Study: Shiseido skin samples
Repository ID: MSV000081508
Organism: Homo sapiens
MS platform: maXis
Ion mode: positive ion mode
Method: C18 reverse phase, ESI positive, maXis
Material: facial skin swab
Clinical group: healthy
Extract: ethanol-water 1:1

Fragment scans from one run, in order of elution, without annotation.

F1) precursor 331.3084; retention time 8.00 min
[179.1823] 206; [265.2222] 219; [266.9490] 237; [292.1781] 204; [296.8554] 148; [313.2575] 217; [313.2982] 398; [331.3054] 999

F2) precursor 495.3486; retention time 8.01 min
[284.8180] 518; [346.2325] 391; [381.3289] 571; [398.8407] 466; [439.8386] 473; [446.9088] 721; [451.7274] 511; [458.7929] 541; [492.8560] 406; [493.3690] 999

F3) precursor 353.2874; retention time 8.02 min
[97.0470] 261; [142.0973] 258; [296.2831] 177; [308.9119] 211; [313.2927] 191; [331.3077] 353; [349.3046] 197; [350.3220] 151; [351.2565] 345; [353.2883] 999

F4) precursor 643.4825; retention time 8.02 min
[283.3438] 136; [362.1329] 100; [399.0108] 107; [432.2981] 112; [444.7983] 167; [548.7510] 110; [593.3863] 94; [640.3959] 242; [641.4499] 260; [643.4832] 999

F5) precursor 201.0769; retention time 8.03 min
[141.0688] 519; [197.9358] 315; [201.0741] 999

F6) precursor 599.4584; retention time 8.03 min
[123.1158] 290; [186.1056] 334; [188.0206] 298; [259.0909] 270; [399.8391] 250; [457.3336] 330; [505.3434] 350; [596.8767] 286; [597.4046] 999; [597.4420] 439

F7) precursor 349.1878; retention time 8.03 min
[147.0838] 205; [163.1495] 124; [174.8995] 110; [252.1476] 193; [274.8885] 82; [300.8801] 116; [326.8833] 76; [331.3012] 130; [347.2264] 128; [349.1855] 999

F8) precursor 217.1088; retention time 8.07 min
[160.6043] 999

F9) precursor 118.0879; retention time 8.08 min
[116.9716] 265; [118.0870] 999

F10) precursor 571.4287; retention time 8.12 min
[103.0772] 420; [183.1368] 328; [295.8742] 424; [351.7257] 461; [361.8771] 438; [385.4636] 579; [528.1331] 287; [538.0039] 388; [546.7099] 278; [569.3889] 999

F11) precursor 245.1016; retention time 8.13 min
[171.0021] 147; [194.1382] 248; [212.1449] 220; [243.3025] 40; [245.0995] 999

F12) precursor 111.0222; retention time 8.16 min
[100.5116] 530; [108.5246] 999

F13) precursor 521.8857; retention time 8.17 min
[131.1194] 473; [147.0784] 801; [173.1584] 670; [240.9367] 598; [249.2056] 568; [311.2909] 999; [339.3698] 550; [478.8322] 557; [519.3571] 515; [519.7986] 401

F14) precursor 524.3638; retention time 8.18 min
[115.1193] 70; [171.0684] 67; [231.1920] 55; [233.1719] 66; [243.1598] 56; [261.8949] 82; [313.1980] 57; [333.1039] 65; [480.8292] 55; [524.3610] 999

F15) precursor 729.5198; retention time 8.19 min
[86.0556] 77; [97.0652] 74; [271.1505] 74; [306.1943] 66; [337.2973] 59; [419.2311] 75; [548.8750] 66; [594.7098] 67; [727.5076] 80; [729.5110] 999

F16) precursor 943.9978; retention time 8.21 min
[160.9831] 83; [203.0673] 59; [267.1353] 81; [274.9324] 75; [634.4208] 95; [694.0831] 80; [695.2872] 65; [698.4651] 83; [939.6144] 81; [943.9968] 999

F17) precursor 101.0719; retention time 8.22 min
[88.0257] 189; [101.0710] 999

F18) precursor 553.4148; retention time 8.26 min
[80.9522] 148; [89.0606] 103; [457.2780] 96; [478.8247] 89; [481.8666] 114; [492.7785] 125; [529.8410] 100; [536.7810] 129; [537.0145] 220; [553.4083] 999

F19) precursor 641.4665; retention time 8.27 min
[193.1182] 635; [345.1994] 508; [366.8550] 999; [388.7311] 381; [391.7893] 423; [411.8008] 863; [483.3772] 542; [587.3146] 618; [616.6541] 956; [639.4526] 702

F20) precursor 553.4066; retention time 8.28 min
[198.9176] 189; [307.2394] 197; [380.8960] 159; [420.8397] 153; [460.8234] 149; [529.9823] 171; [536.8229] 161; [537.7583] 155; [551.4003] 309; [553.4106] 999

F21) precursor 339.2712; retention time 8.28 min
[151.1407] 261; [263.0470] 345; [301.8882] 229; [317.8973] 269; [337.1072] 999; [337.2291] 253

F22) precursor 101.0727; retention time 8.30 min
[98.0091] 210; [101.0730] 999

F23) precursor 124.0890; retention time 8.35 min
[123.0708] 29; [123.0925] 240; [123.9628] 39; [124.0377] 94; [124.0878] 999; [124.1490] 6

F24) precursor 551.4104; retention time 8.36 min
[117.1027] 999; [173.1188] 784; [173.1533] 645; [214.1226] 622; [244.1810] 845; [257.1574] 684; [289.2420] 692; [414.2755] 891; [481.7934] 761; [534.7960] 692

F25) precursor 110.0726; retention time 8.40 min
[110.0200] 125; [110.0707] 999

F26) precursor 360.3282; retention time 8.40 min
[184.8922] 999; [200.9237] 443; [202.9021] 397; [218.9365] 389; [304.8284] 488; [317.2823] 351; [322.8670] 686; [342.8383] 458; [343.8173] 237; [358.1189] 244

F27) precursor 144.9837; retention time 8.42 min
[121.9677] 638; [144.9823] 999

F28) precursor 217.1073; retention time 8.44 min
[216.0978] 197; [217.1060] 999; [217.1390] 155

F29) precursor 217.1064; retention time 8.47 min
[135.0889] 106; [147.0609] 97; [177.1018] 128; [189.9404] 16; [200.9261] 69; [217.1080] 999

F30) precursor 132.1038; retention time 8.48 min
[87.1006] 999; [100.0147] 960; [116.9712] 784; [119.9576] 656; [132.1003] 803

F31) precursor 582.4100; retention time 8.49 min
[99.0019] 18; [115.1134] 26; [117.0907] 45; [173.1527] 48; [175.1327] 20; [231.1933] 18; [233.1697] 22; [308.2432] 23; [538.7723] 32; [582.4016] 999

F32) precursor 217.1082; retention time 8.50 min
[124.9750] 26; [144.0544] 34; [200.9211] 115; [217.1056] 999

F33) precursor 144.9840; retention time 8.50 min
[103.9572] 480; [121.9671] 999; [144.9806] 536

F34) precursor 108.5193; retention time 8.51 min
[108.5191] 999

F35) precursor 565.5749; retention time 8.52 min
[101.0987] 190; [115.1095] 166; [226.9522] 280; [282.2816] 999; [283.2783] 127; [309.3282] 133; [309.3387] 202; [310.3150] 529; [311.3156] 208; [460.7978] 202

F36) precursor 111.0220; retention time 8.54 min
[99.5120] 999

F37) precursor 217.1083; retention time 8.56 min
[80.9511] 583; [94.0696] 636; [200.9239] 999

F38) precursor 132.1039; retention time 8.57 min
[86.0974] 999; [98.9606] 515; [116.9730] 350; [118.0231] 597; [132.1029] 842

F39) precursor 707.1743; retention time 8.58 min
[197.1107] 14; [242.8446] 13; [282.0450] 17; [447.1234] 25; [658.7017] 16; [660.8568] 13; [674.7205] 13; [705.1978] 13; [705.4503] 28; [707.1733] 999

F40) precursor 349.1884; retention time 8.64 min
[269.1461] 58; [347.2367] 34; [349.1867] 999

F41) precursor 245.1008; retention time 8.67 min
[229.0790] 116; [245.0983] 999

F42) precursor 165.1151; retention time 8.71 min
[123.0527] 771; [124.0856] 580; [148.0864] 529; [165.1183] 999

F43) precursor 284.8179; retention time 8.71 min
[195.1675] 415; [218.9328] 400; [233.9025] 331; [240.9137] 999; [241.1514] 603; [279.9135] 317; [282.9946] 381; [283.1176] 415; [283.1506] 356; [283.2823] 326

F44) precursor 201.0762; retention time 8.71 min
[153.9591] 200; [161.0783] 340; [201.0771] 999

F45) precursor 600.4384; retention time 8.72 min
[115.1157] 471; [117.0885] 999; [173.1537] 589; [175.1279] 642; [233.1705] 491; [240.8965] 353; [347.2757] 447; [454.7278] 350; [487.3086] 447; [596.9141] 387

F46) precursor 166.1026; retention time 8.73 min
[106.9056] 236; [123.0938] 497; [124.0453] 391; [166.1000] 999

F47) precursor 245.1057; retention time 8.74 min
[107.9693] 878; [108.0694] 999; [186.0974] 646; [202.8947] 777; [203.0590] 202; [238.9121] 898

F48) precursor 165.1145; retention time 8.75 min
[107.0643] 583; [115.0906] 185; [119.9543] 999; [124.0751] 814

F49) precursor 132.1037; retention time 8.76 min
[86.1003] 636; [88.9415] 200; [116.9744] 268; [117.9601] 168; [132.1014] 999

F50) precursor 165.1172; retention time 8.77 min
[82.0614] 573; [124.0866] 999; [125.0711] 559

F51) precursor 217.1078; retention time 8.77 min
[80.9469] 73; [179.0818] 63; [200.9217] 144; [217.1049] 999

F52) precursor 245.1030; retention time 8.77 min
[199.0565] 178; [216.1317] 115; [223.0017] 168; [229.1178] 193; [245.0995] 999

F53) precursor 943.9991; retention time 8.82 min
[199.1077] 154; [337.0904] 171; [445.3723] 140; [525.7372] 137; [727.5010] 139; [854.5859] 196; [887.6353] 184; [941.8787] 190; [942.1762] 185; [943.9908] 999

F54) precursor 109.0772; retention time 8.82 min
[109.0414] 814; [109.0789] 999

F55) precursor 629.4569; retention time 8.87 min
[81.0317] 513; [115.1105] 999; [115.1521] 383; [117.0933] 676; [157.1230] 419; [173.1521] 690; [173.1714] 371; [243.1806] 249; [272.1937] 278; [559.5214] 417

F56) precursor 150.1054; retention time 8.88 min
[149.0743] 545; [150.0458] 449; [150.1036] 999

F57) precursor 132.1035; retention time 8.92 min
[86.0978] 999; [109.9202] 95; [117.9590] 423

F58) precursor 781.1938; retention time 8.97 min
[99.0854] 54; [357.0645] 46; [359.0560] 42; [593.3787] 37; [602.7050] 39; [746.7154] 46; [777.7516] 38; [777.8093] 43; [778.5170] 43; [781.1855] 999

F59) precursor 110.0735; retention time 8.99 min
[109.6521] 24; [110.0712] 999

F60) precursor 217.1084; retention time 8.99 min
[80.9478] 999; [124.9749] 133; [200.9223] 297
